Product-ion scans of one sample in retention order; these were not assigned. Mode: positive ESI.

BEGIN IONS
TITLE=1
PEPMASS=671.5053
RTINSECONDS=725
611.481 45
669.493 480
671.506 999
END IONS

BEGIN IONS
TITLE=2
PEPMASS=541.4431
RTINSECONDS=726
539.428 999
541.443 675
END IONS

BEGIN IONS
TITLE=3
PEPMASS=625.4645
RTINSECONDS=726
625.465 999
END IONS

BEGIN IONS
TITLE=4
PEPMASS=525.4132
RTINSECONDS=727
407.351 18
465.392 120
466.393 39
467.401 13
523.425 12
525.413 999
END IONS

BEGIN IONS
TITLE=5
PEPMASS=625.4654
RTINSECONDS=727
623.482 18
625.465 999
END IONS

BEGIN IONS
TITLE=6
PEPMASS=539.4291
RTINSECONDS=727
539.354 27
539.429 999
END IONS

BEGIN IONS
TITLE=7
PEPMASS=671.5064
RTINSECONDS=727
611.496 39
669.491 139
671.507 999
END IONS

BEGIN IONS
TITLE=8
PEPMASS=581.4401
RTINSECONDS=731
280.265 40
308.299 34
581.439 999
END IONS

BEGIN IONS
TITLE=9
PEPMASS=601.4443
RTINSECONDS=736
231.083 53
598.472 52
599.480 124
601.445 999
END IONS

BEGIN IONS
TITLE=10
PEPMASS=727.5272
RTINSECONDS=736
527.359 44
727.528 999
END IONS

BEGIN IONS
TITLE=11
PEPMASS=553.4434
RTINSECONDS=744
142.939 206
550.629 60
551.636 46
553.443 999
END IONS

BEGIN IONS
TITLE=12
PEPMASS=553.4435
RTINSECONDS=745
142.939 151
550.631 64
551.627 36
553.444 999
END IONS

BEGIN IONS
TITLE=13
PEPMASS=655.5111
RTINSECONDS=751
653.507 33
655.511 999
END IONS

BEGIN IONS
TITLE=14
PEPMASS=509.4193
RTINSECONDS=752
142.939 178
509.420 999
END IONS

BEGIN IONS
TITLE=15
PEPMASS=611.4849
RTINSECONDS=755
255.238 48
283.261 91
611.486 999
END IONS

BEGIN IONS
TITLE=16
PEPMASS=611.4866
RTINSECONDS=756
283.260 16
611.486 999
END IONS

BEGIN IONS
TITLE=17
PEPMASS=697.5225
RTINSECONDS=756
695.492 41
697.521 999
END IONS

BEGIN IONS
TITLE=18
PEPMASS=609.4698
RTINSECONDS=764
282.280 53
283.266 105
310.310 78
609.467 999
END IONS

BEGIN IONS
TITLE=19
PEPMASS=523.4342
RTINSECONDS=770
250.254 119
268.273 55
520.580 64
523.434 999
END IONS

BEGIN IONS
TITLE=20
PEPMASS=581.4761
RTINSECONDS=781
581.475 999
END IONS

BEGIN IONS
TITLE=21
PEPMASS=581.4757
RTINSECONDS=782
581.403 20
581.476 999
END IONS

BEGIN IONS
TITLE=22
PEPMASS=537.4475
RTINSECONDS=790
536.611 30
537.448 999
END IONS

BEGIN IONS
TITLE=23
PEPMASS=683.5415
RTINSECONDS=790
683.543 999
683.978 37
END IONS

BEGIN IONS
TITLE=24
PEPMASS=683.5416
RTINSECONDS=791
683.542 999
END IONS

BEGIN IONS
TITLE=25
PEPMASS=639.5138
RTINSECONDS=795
638.610 28
639.513 999
END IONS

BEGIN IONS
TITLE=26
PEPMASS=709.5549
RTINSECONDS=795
707.573 54
709.554 999
END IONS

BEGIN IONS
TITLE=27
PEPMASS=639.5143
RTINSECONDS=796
639.514 999
639.659 13
639.960 13
END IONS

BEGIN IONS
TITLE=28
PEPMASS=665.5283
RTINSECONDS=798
297.282 39
665.528 999
END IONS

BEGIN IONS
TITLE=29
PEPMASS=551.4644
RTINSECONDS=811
548.614 55
549.615 55
551.466 999
END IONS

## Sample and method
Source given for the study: Homo sapiens
Acquired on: maXis
Material: child mattress dust
Health: no asthma
Title: Mattress Dust
